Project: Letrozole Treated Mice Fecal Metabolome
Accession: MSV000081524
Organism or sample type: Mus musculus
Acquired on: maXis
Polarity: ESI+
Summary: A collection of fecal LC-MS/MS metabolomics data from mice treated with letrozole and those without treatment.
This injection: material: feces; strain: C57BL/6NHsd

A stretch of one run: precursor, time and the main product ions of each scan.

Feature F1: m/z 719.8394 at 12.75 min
87.0435 32
115.0701 41
117.0861 50
157.1182 78
175.1295 100
233.1702 81
237.1534 31
337.1019 30
344.2125 31
433.2781 26
447.2877 41
460.2991 44
505.3346 29
563.3820 33
607.4005 27
621.4094 36
665.4400 41
679.4641 36

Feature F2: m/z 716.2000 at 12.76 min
115.0714 27
117.0882 100
157.1190 47
175.1287 60
186.1212 27
206.1386 28
215.1368 22
233.1703 54
273.1918 24
291.2173 36
317.1915 21
389.2451 30
447.2934 34
563.3733 23
607.4052 23
621.4094 26
665.4415 30
679.4731 28

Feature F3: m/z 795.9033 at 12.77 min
87.0390 18
99.0772 29
115.0740 46
117.0873 88
157.1162 61
159.1292 29
175.1295 100
186.1201 57
205.1420 23
215.1618 25
233.1710 77
234.1719 34
235.1553 23
291.2172 39
349.2639 21
422.8882 18
432.2720 22
449.3132 23

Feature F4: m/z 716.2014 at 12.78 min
87.0372 19
115.0718 22
117.0869 50
157.1192 38
175.1295 100
186.1213 20
215.1447 19
226.9465 17
233.1727 94
237.1514 26
291.2149 39
433.2740 28
489.3139 20
491.3165 23
505.3378 33
563.3706 21
607.4040 21
665.4440 21

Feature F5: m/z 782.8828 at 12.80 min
117.0870 53
157.1190 68
175.1316 58
186.1221 26
215.1561 18
233.1721 100
291.2121 18
305.8665 18
324.2318 17
331.2248 20
331.2480 18
438.2916 18
506.3453 19
525.8474 17
563.3731 20
621.4191 27
679.4725 17
737.4896 21

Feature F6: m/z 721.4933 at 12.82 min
115.0716 29
117.0863 89
157.1185 45
175.1285 60
226.9494 32
233.1715 45
337.1068 37
373.2306 33
380.2568 32
389.2513 37
433.2804 39
447.2945 33
489.3230 37
549.3669 30
563.3716 66
621.4229 54
679.4566 44
721.4965 100

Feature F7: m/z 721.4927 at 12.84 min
117.0875 34
157.1172 48
175.1277 44
197.1091 26
233.1677 32
431.2773 30
433.2770 23
447.2996 31
460.2954 25
489.3240 22
491.3143 24
496.8259 22
505.3311 34
547.3630 21
563.3737 29
621.4059 24
665.4285 21
721.4884 100

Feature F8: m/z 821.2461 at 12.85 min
99.0765 26
115.0707 31
117.0876 42
157.1181 42
175.1285 100
233.1692 33
234.1777 16
239.1472 14
244.1667 17
291.2218 18
363.9087 14
505.3286 15
563.3762 30
641.4275 16
679.4554 18
738.5244 14
795.5363 14
799.1992 21

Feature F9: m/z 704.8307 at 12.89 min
117.0879 22
157.1201 14
175.1304 17
226.9493 14
233.1711 9
291.2166 8
362.9264 12
365.1358 100
366.1374 9
389.2520 9
438.2856 9
447.2885 12
467.3049 7
505.3310 16
554.3698 7
563.3786 11
621.4206 7
679.4606 13

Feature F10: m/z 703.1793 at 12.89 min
117.0863 71
157.1208 18
175.1280 58
186.1204 18
226.9485 38
233.1722 54
244.1617 18
291.2149 36
362.9263 22
365.1359 100
389.2519 24
430.9138 18
438.2850 22
447.2922 28
505.3386 21
563.3751 30
621.4221 21
679.4564 29

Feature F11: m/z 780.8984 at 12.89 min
117.0868 64
157.1186 56
175.1289 100
215.1424 34
233.1712 73
291.2144 38
325.2165 19
349.2612 19
389.2450 21
407.3005 18
409.7666 21
447.2919 43
467.3080 27
496.3279 19
497.3240 18
563.3755 33
679.4616 22
737.5020 28

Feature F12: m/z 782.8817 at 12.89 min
99.0776 32
115.0721 29
117.0869 50
157.1200 41
175.1287 100
186.1217 43
215.1420 23
233.1724 62
235.1551 23
273.1757 24
409.2693 28
438.2843 21
447.2914 46
497.3197 22
564.3857 27
679.4501 21
737.5016 32
782.8770 26
